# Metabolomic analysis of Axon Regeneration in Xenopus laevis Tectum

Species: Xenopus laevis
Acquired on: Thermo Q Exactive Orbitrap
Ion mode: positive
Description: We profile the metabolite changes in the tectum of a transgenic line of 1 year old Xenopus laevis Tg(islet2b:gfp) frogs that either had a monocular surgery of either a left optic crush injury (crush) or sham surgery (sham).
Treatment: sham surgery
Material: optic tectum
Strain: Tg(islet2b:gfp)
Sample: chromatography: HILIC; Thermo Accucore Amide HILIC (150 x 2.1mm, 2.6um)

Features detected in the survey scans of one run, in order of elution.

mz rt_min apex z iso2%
758.567 3.40 1.8e5 1 -
95.061 3.40 1.8e5 - -
100.112 3.40 1.6e5 1 -
353.144 3.40 1.6e5 1 -
780.551 3.40 1.5e5 1 -
81.045 3.40 1.5e5 - -
123.079 3.40 1.3e5 - -
85.076 3.40 1.3e5 - -
746.604 3.40 1.2e5 1 12
730.536 3.40 1.2e5 1 -
182.103 3.40 1.1e5 - -
141.138 3.40 1.1e5 - -
169.133 3.40 9.9e4 1 -
734.568 3.40 8.2e4 1 12
153.138 3.40 7.3e4 - -
114.066 3.40 7.2e4 - -
332.330 3.41 5.5e5 1 2
79.990 3.41 5.4e5 - -
168.113 3.41 3.7e5 1 -
114.111 3.41 3.4e5 1 56
298.309 3.41 3.2e5 1 -
279.092 3.41 3.1e5 1 -
118.123 3.41 2.9e5 - -
196.144 3.41 2.4e5 1 -
246.206 3.41 2.4e5 1 -
337.145 3.41 2.3e5 1 -
304.299 3.41 2.1e5 1 -
146.117 3.41 2.1e5 1 -
300.325 3.41 1.9e5 1 -
167.117 3.41 1.9e5 1 18
282.315 3.41 1.8e5 1 10
360.361 3.41 1.8e5 1 -
782.567 3.41 1.7e5 1 12
132.102 3.41 1.6e5 - -
182.128 3.41 1.6e5 1 -
256.299 3.41 1.4e5 1 -
790.604 3.41 1.3e5 1 7
87.092 3.41 1.3e5 - -
135.015 3.41 1.2e5 - -
144.982 3.41 1.2e5 - -
263.088 3.41 1.2e5 1 -
391.192 3.41 1.1e5 1 -
576.409 3.41 1.1e5 1 -
139.123 3.41 1.0e5 1 -
324.150 3.41 9.9e4 1 -
224.175 3.41 9.6e4 1 -
599.388 3.41 9.4e4 1 -
273.166 3.41 9.3e4 1 -
620.435 3.41 9.2e4 1 -
337.239 3.41 9.2e4 1 -
118.086 3.41 9.0e4 - -
153.102 3.41 8.9e4 1 -
121.016 3.41 8.4e4 - -
532.383 3.41 7.9e4 1 -
818.636 3.41 7.9e4 1 -
664.461 3.41 7.5e4 1 -
217.104 3.41 7.3e4 - -
111.092 3.53 2.6e5 - -
102.092 3.53 2.4e5 1 -
88.112 3.53 1.3e5 - -
87.100 3.53 8.1e4 - -
104.107 3.57 6.7e5 1 -
118.123 3.60 4.0e5 1 -
111.092 3.64 3.9e5 - -
105.042 3.64 3.8e5 1 -
83.061 3.64 3.2e5 1 -
102.092 3.64 3.0e5 1 -
97.076 3.64 2.1e5 1 -
114.111 3.64 1.8e5 - -
196.144 3.64 1.4e5 - -
88.112 3.64 1.4e5 1 -
79.990 3.64 1.3e5 - -
526.291 3.64 1.1e5 1 4
104.107 3.67 2.3e5 - -
284.330 3.76 7.5e5 1 2
74.097 3.76 7.0e5 - -
83.061 3.76 4.1e5 1 -
522.354 3.76 4.0e5 1 3
105.042 3.76 3.7e5 1 -
111.092 3.76 2.9e5 - -
332.330 3.76 2.3e5 1 -
168.113 3.76 2.1e5 1 -
102.091 3.76 1.9e5 1 -
568.338 3.76 1.8e5 1 6
196.144 3.76 1.6e5 1 -
79.990 3.76 1.6e5 - -
298.309 3.76 1.4e5 1 -
137.045 3.76 1.1e5 1 -
105.110 3.76 1.1e5 - -
544.338 3.76 1.1e5 1 6
526.291 3.76 1.0e5 1 7
88.112 3.76 9.6e4 - -
246.206 3.76 8.7e4 1 -
304.299 3.76 8.3e4 1 -
141.102 3.76 8.1e4 - -
146.117 3.76 8.0e4 1 -
300.325 3.76 7.9e4 1 -
182.128 3.76 7.6e4 - -
282.315 3.76 7.6e4 1 -
113.107 3.78 3.3e5 - -
118.123 3.85 7.3e5 1 -
86.097 3.85 6.1e5 1 -
522.354 3.85 3.3e5 - -
496.338 3.85 2.8e5 1 3
332.330 3.85 2.3e5 1 3
494.322 3.85 2.3e5 1 -
105.042 3.85 2.2e5 - -
168.113 3.85 2.2e5 1 -
83.061 3.85 2.1e5 1 -
196.144 3.85 1.9e5 1 -
298.309 3.85 1.6e5 1 -
568.338 3.85 1.4e5 1 6
114.111 3.85 1.1e5 - -
102.091 3.85 9.9e4 - -
203.183 3.85 9.5e4 1 -
137.045 3.85 9.1e4 1 -
304.299 3.85 9.0e4 1 -
79.990 3.85 8.8e4 - -
300.325 3.85 8.6e4 1 -
282.315 3.85 8.4e4 1 6
146.117 3.85 8.3e4 - -
141.102 3.85 7.9e4 1 -
153.102 3.85 7.5e4 1 -
125.107 3.85 7.4e4 - -
113.107 3.95 3.6e5 - -
113.107 3.97 4.6e5 - -
284.330 4.04 3.8e5 1 -
332.330 4.04 1.0e5 1 -
74.097 4.06 5.6e5 1 -
105.042 4.06 3.9e5 1 -
83.061 4.06 1.8e5 1 -
88.112 4.06 9.1e4 - -
97.076 4.06 9.0e4 - -
79.990 4.06 8.5e4 - -
167.154 4.11 1.8e5 1 -
86.097 4.15 3.5e5 1 -
284.330 4.15 2.2e5 1 -
105.042 4.15 1.8e5 - -
83.061 4.15 9.2e4 - -
332.330 4.15 7.9e4 1 -
284.330 4.25 1.4e5 1 -
244.186 4.25 1.3e5 1 33
86.097 4.30 1.2e5 1 -
83.061 4.32 2.0e5 1 -
105.042 4.32 1.5e5 - -
74.097 4.32 8.2e4 - -
105.042 4.49 2.7e5 1 -
86.097 4.49 2.4e5 - -
83.061 4.49 1.9e5 1 -
74.097 4.49 1.4e5 - -
86.097 4.56 1.0e5 - -
83.061 4.56 8.2e4 - -
104.106 4.56 7.9e4 - -
105.042 4.67 1.6e5 - -
105.110 4.74 1.6e5 - -
284.330 4.79 9.9e4 1 -
74.097 4.79 9.5e4 - -
102.092 4.79 8.5e4 - -
105.110 4.97 2.3e5 - -
284.330 4.97 1.3e5 1 -
113.107 4.97 1.2e5 1 -
79.990 5.04 1.7e5 1 14
243.183 5.04 1.7e5 1 34
105.042 5.04 1.6e5 - -
284.330 5.04 1.4e5 1 -
113.107 5.04 8.3e4 1 -
79.990 5.09 3.7e5 1 6
105.110 5.09 2.5e5 - -
86.097 5.09 1.1e5 1 -
79.990 5.21 6.9e5 1 -
105.110 5.21 2.4e5 - -
83.061 5.21 1.0e5 - -
102.092 5.21 8.9e4 - -
105.110 5.37 2.3e5 1 -
105.042 5.37 1.5e5 - -
86.097 5.37 1.0e5 - -
102.092 5.37 8.4e4 - -
105.042 5.44 2.1e5 - -
79.990 5.49 5.2e5 - -
105.110 5.49 2.9e5 1 -
102.092 5.49 1.2e5 1 -
86.097 5.49 1.2e5 1 -
284.330 5.49 1.0e5 1 -
83.061 5.49 9.6e4 - -
79.990 5.58 1.4e5 - -
105.042 5.63 5.9e5 1 -
86.097 5.63 8.9e4 1 -
102.092 5.63 7.8e4 1 -
79.990 5.66 1.2e5 1 22
105.042 5.91 3.2e5 - -
105.110 5.91 1.3e5 1 -
79.990 6.00 1.3e5 - -
79.990 6.13 2.2e5 - -
83.061 6.13 7.4e4 - -
105.042 6.17 1.1e5 - -
79.990 6.22 4.3e5 - -
74.097 6.22 2.6e5 1 -
102.092 6.22 2.5e5 - -
113.107 6.22 1.7e5 - -
83.061 6.22 1.7e5 - -
